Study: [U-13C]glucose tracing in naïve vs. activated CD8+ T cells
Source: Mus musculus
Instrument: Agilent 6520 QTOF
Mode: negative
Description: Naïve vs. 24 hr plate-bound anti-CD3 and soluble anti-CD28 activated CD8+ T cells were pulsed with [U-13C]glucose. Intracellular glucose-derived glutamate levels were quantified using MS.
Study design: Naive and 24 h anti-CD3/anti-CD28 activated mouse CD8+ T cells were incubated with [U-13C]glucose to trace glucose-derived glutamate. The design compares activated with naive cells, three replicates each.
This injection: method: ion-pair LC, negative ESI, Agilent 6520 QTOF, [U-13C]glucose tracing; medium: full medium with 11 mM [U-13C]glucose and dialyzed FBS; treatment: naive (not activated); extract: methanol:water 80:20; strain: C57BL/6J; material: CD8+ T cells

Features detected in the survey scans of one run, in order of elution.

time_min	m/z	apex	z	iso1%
3.36	253.003	1.2e3	-	-
3.36	509.017	1.1e3	-	-
3.36	409.007	1.5e3	-	-
3.36	212.998	1.3e3	-	-
3.36	210.999	1.3e3	-	-
3.36	145.924	1.2e3	-	-
3.36	357.007	2.3e3	-	-
3.36	159.009	1.5e3	-	-
3.36	551.024	1.2e3	-	-
3.37	325.005	2.4e3	-	-
3.37	419.017	2.0e3	-	-
3.37	423.010	1.8e3	-	-
3.37	252.999	1.6e3	-	-
3.37	429.013	1.5e3	-	-
3.37	505.020	1.2e3	-	-
3.37	241.008	3.2e3	-	-
3.37	375.008	2.2e3	-	-
3.37	349.008	1.6e3	-	-
3.37	100.995	1.2e3	-	-
3.37	201.000	1.1e3	-	-
3.37	543.030	1.1e3	-	-
3.38	327.001	2.3e3	-	-
3.38	393.009	2.0e3	-	-
3.38	337.012	1.9e3	-	-
3.38	230.996	1.9e3	-	-
3.38	581.004	1.1e3	-	-
3.38	92.995	1.1e3	-	-
3.38	545.025	1.1e3	-	-
3.38	309.004	3.5e3	-	-
3.38	291.009	3.4e3	-	-
3.38	295.010	2.3e3	-	-
3.38	150.999	1.8e3	-	-
3.38	441.010	1.7e3	-	-
3.38	353.019	1.5e3	-	-
3.38	191.008	1.4e3	-	-
3.38	529.027	1.2e3	-	-
3.38	287.005	2.0e3	-	-
3.38	397.014	1.8e3	-	-
3.38	411.007	1.5e3	-	-
3.38	471.016	1.5e3	-	-
3.38	407.015	1.3e3	-	-
3.38	175.002	1.3e3	-	-
3.39	279.062	3.6e3	-	-
3.39	289.010	2.1e3	-	-
3.39	278.995	1.5e3	-	-
3.39	459.015	1.3e3	-	-
3.39	260.998	1.3e3	-	-
3.39	377.008	1.8e3	-	-
3.39	439.014	1.6e3	-	-
3.39	236.999	1.6e3	-	-
3.39	347.007	1.3e3	-	-
3.39	313.009	1.3e3	-	-
3.39	207.004	1.3e3	-	-
3.40	355.013	2.7e3	-	-
3.40	269.000	2.2e3	-	-
3.40	337.009	2.0e3	-	-
3.40	397.011	1.7e3	-	-
3.40	262.999	1.6e3	-	-
3.40	469.023	1.6e3	-	-
3.40	489.018	1.4e3	-	-
3.40	311.003	1.4e3	-	-
3.40	580.995	1.3e3	-	-
3.40	353.014	1.8e3	-	-
3.40	541.030	1.1e3	-	-
3.40	349.012	1.6e3	-	-
3.40	385.008	1.6e3	-	-
3.41	359.007	2.5e3	-	-
3.41	315.009	1.7e3	-	-
3.41	234.998	1.4e3	-	-
3.41	533.025	1.3e3	-	-
3.41	186.992	1.2e3	-	-
3.41	507.019	1.2e3	-	-
3.41	391.005	2.1e3	1	18
3.41	461.022	1.3e3	-	-
3.41	477.024	1.2e3	-	-
3.41	535.025	1.2e3	-	-
3.41	271.015	1.1e3	-	-
3.42	335.006	1.8e3	-	-
3.42	197.809	1.6e3	-	-
3.42	429.014	1.5e3	-	-
3.42	142.996	1.1e3	-	-
3.42	295.016	2.4e3	-	-
3.42	365.020	1.3e3	-	-
3.42	511.024	1.3e3	-	-
3.42	479.017	1.2e3	-	-
3.42	381.009	1.9e3	-	-
3.42	581.007	1.3e3	-	-
3.42	551.028	1.2e3	-	-
3.42	537.022	1.2e3	-	-
3.43	415.018	1.8e3	-	-
3.43	407.009	1.5e3	-	-
3.43	353.009	1.5e3	-	-
3.43	439.014	1.5e3	-	-
3.43	531.004	1.5e3	-	-
3.43	527.026	1.5e3	-	-
3.43	212.999	1.4e3	-	-
3.43	519.024	1.4e3	-	-
3.43	501.022	1.3e3	-	-
3.43	515.025	1.3e3	-	-
3.44	361.005	2.6e3	-	-
